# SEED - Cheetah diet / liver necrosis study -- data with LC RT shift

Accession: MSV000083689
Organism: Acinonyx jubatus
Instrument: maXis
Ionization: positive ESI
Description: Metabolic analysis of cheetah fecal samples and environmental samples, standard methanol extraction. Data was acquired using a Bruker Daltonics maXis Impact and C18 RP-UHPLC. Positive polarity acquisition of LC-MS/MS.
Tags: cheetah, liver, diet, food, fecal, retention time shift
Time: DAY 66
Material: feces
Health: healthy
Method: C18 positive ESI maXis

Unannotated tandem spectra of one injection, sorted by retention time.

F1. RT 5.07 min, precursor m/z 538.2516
low, 0-4% at m/z 119.0850, 135.1185, 148.0020, 237.1826, 319.2470, 349.2875, 463.2333, 464.2383, 501.1209, 504.2868, 505.2445, 520.7518, 536.2442.
mid, 4-15% at m/z 502.2307, 503.2332, 521.2462.
high, 15-50% at m/z 520.2387.
top, 50-100% at m/z 538.2515.

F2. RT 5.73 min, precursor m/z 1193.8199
low, 0-4% at m/z 431.2775.
mid, 4-15% at m/z 415.2735, 803.5425, 804.5465.
high, 15-50% at m/z 414.2706.
top, 50-100% at m/z 413.2671.

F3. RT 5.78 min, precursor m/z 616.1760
low, 0-4% at m/z 159.0313, 161.1318, 203.1747, 215.1782, 221.1903, 247.2070, 253.1355, 313.1226, 393.9742, 423.3642, 424.3655, 427.2182, 450.1706, 455.9886, 468.2459, 495.2166, 498.1469, 559.1766.
mid, 4-15% at m/z 299.1399, 411.2558, 445.2245, 477.9838, 540.0096, 558.0216, 614.1813.
high, 15-50% at m/z 557.1658, 558.1699.
top, 50-100% at m/z 616.1771.

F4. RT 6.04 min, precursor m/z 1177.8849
low, 0-4% at m/z 340.2722, 393.3003, 768.5846, 787.5991.
mid, 4-15% at m/z 339.2688, 359.2857, 376.2932, 767.5816, 786.5953.
high, 15-50% at m/z 358.2827, 375.2897, 785.5920.
top, 50-100% at m/z 357.2797.

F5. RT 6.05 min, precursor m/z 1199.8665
low, 0-4% at m/z 414.2701, 434.2969, 809.5819.
mid, 4-15% at m/z 413.2670, 417.2892, 433.2934, 808.5781.
high, 15-50% at m/z 416.2863, 807.5745.
top, 50-100% at m/z 415.2828.

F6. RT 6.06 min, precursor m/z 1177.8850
low, 0-4% at m/z 340.2724, 359.2859, 393.3006, 767.5822, 787.6002.
mid, 4-15% at m/z 339.2689, 376.2933, 785.5923, 786.5958.
high, 15-50% at m/z 358.2830, 375.2900.
top, 50-100% at m/z 357.2798.

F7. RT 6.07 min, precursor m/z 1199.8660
low, 0-4% at m/z 417.2893, 434.2967, 809.5807.
mid, 4-15% at m/z 414.2704, 433.2930, 808.5771.
high, 15-50% at m/z 413.2666, 416.2861, 807.5736.
top, 50-100% at m/z 415.2825.

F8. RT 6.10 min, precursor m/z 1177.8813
low, 0-4% at m/z 195.1376, 340.2705, 356.2688, 357.2225, 374.2776, 377.3006, 439.3610, 691.2484, 783.5710, 784.5818, 786.4382, 786.5927.
mid, 4-15% at m/z 339.2690, 355.2635, 359.2848, 373.2745, 376.2973, 413.2641, 785.5945.
high, 15-50% at m/z 358.2825, 375.2871.
top, 50-100% at m/z 357.2796.

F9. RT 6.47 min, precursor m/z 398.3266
mid, 4-15% at m/z 95.0842, 109.0995, 115.9608, 137.1337, 144.1033, 159.1105, 219.2133, 237.2293, 273.2252, 339.2498, 380.3150.
high, 15-50% at m/z 296.2939, 341.2661, 379.3143.
top, 50-100% at m/z 85.0293, 398.3245.

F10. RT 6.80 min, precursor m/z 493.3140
low, 0-4% at m/z 421.2175.
mid, 4-15% at m/z 432.2207, 433.2104.
top, 50-100% at m/z 493.3139.

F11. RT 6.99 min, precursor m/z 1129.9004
low, 0-4% at m/z 149.1326, 163.1486, 169.1229, 177.1640, 195.1396, 209.1547, 237.1852, 245.2266, 249.1870, 263.2000, 342.2883, 361.3014.
mid, 4-15% at m/z 323.2738, 341.2841.
high, 15-50% at m/z 360.2984.
top, 50-100% at m/z 359.2952.

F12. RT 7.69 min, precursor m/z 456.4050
low, 0-4% at m/z 80.9484, 86.0342, 123.1188, 144.1042.
mid, 4-15% at m/z 398.3364, 454.3913.
high, 15-50% at m/z 397.3307.
top, 50-100% at m/z 85.0295, 456.4053.

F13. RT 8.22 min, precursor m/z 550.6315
mid, 4-15% at m/z 298.3448.
top, 50-100% at m/z 550.6296.

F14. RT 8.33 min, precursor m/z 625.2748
low, 0-4% at m/z 331.9554, 393.9734, 413.9762, 455.9876, 475.9952, 541.0097.
mid, 4-15% at m/z 477.9902, 540.0060, 558.0146.
high, 15-50% at m/z 623.0321.
top, 50-100% at m/z 622.0287.

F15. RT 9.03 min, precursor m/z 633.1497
low, 0-4% at m/z 177.0863, 225.0457, 265.1082, 284.8145, 286.0096, 346.7896, 356.0736.
mid, 4-15% at m/z 299.0653, 355.0674, 357.0713.
top, 50-100% at m/z 633.1527.

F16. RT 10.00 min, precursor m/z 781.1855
low, 0-4% at m/z 149.0455, 223.0629, 242.8478, 267.0057, 285.0091, 286.0111, 287.0049, 299.0622, 356.0711, 371.0978, 373.1052, 431.0822.
mid, 4-15% at m/z 357.0674.
top, 50-100% at m/z 781.1891.

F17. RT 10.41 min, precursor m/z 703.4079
mid, 4-15% at m/z 123.0405, 137.0554, 167.0326, 181.0838, 193.0732, 197.0776, 209.0804, 211.0938, 237.0731, 253.1078, 277.1428, 279.1211, 309.1342, 337.1532, 631.3176, 647.3391, 672.2999, 673.4006, 685.4011, 686.4025, 700.4103, 701.5947.
high, 15-50% at m/z 483.2302, 645.3814, 672.3851, 701.4367, 703.4089.
top, 50-100% at m/z 671.3845.

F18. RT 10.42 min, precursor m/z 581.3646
mid, 4-15% at m/z 80.9495, 121.0606, 123.0439, 181.0840, 209.0773, 223.0935, 237.1150, 251.1308, 265.1080, 267.1248, 277.1412, 293.1100, 353.1609, 578.6636, 579.3524, 579.6693.
top, 50-100% at m/z 581.3643.

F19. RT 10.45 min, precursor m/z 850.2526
mid, 4-15% at m/z 123.0396, 147.0681, 149.0449, 197.0781, 209.0091, 225.0476, 239.0943, 266.9990, 285.0102, 297.0816, 300.0635, 301.0591, 341.0216, 360.0300, 415.0347, 430.0880, 445.1192, 446.1183.
high, 15-50% at m/z 223.0654, 281.0506, 299.0622, 356.0720, 357.0695, 359.0300, 371.0999, 372.1012, 429.0847.
top, 50-100% at m/z 355.0698.

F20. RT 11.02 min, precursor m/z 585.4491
low, 0-4% at m/z 164.0809, 165.0905, 181.0824, 211.0935, 237.1116, 267.0876, 281.1643, 283.1142, 311.1089, 379.1755, 558.0200.
mid, 4-15% at m/z 107.9676, 123.0424, 197.0779, 209.0785, 251.1260, 267.1216, 293.1344, 311.1436, 529.3834, 582.3694, 583.2784, 583.3469.
top, 50-100% at m/z 585.4504.

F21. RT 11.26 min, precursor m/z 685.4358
top, 50-100% at m/z 685.4353.

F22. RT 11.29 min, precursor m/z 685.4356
top, 50-100% at m/z 685.4352.

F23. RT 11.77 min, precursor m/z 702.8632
mid, 4-15% at m/z 137.0600, 181.0804, 216.9219, 235.1356, 237.1116, 243.9386, 294.9389, 325.1540, 700.5614.
high, 15-50% at m/z 90.9780, 158.9632.
top, 50-100% at m/z 226.9516.

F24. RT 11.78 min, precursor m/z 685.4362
low, 0-4% at m/z 90.9768, 107.9680, 123.0440, 158.9641, 175.0342, 181.0837, 216.9225, 237.1117, 249.0773, 251.1282, 267.1205, 293.1353, 324.1567, 341.1617, 353.1576, 381.1922, 683.3516, 683.6143.
mid, 4-15% at m/z 226.9512, 343.2267, 683.4298.
top, 50-100% at m/z 685.4351.

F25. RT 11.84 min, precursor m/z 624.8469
low, 0-4% at m/z 90.9746, 179.0665, 218.9206, 227.9553, 237.1095, 253.1064, 415.9733, 558.0153, 621.4273.
mid, 4-15% at m/z 158.9639, 216.9210, 226.9521, 393.9749, 475.9953, 477.9925.
high, 15-50% at m/z 540.0060, 623.0324.
top, 50-100% at m/z 622.0278.

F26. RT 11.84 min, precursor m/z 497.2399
mid, 4-15% at m/z 123.0433, 132.9902, 137.0586, 161.0203, 177.0908, 178.0914, 179.1100, 181.0818, 190.9458, 193.0813, 195.0984, 209.0819, 223.0923, 235.0904, 235.1362, 251.1193, 253.1110, 253.1362, 297.1295, 369.1834, 494.2229, 494.3204, 494.5611, 495.2413, 495.3128.
high, 15-50% at m/z 90.9769, 226.9507.
top, 50-100% at m/z 158.9644.

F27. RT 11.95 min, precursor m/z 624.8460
low, 0-4% at m/z 197.0782, 293.1404, 294.9399, 393.9709, 413.9815, 477.9888, 541.0057, 558.0206, 623.3167.
mid, 4-15% at m/z 158.9642, 216.9239, 226.9518, 475.9992, 540.0038.
high, 15-50% at m/z 623.0295.
top, 50-100% at m/z 622.0270.

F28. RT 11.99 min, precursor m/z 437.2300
mid, 4-15% at m/z 80.9503, 90.9760, 123.0417, 158.9653, 162.9974, 175.0368, 184.8902, 193.0852, 251.1210, 435.2239.
top, 50-100% at m/z 437.2343.

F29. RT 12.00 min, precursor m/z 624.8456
low, 0-4% at m/z 331.9547, 393.9714, 413.9733, 477.9927, 541.0161.
mid, 4-15% at m/z 158.9641, 216.9226, 226.9508, 540.0024, 558.0169.
high, 15-50% at m/z 623.0322.
top, 50-100% at m/z 622.0280.
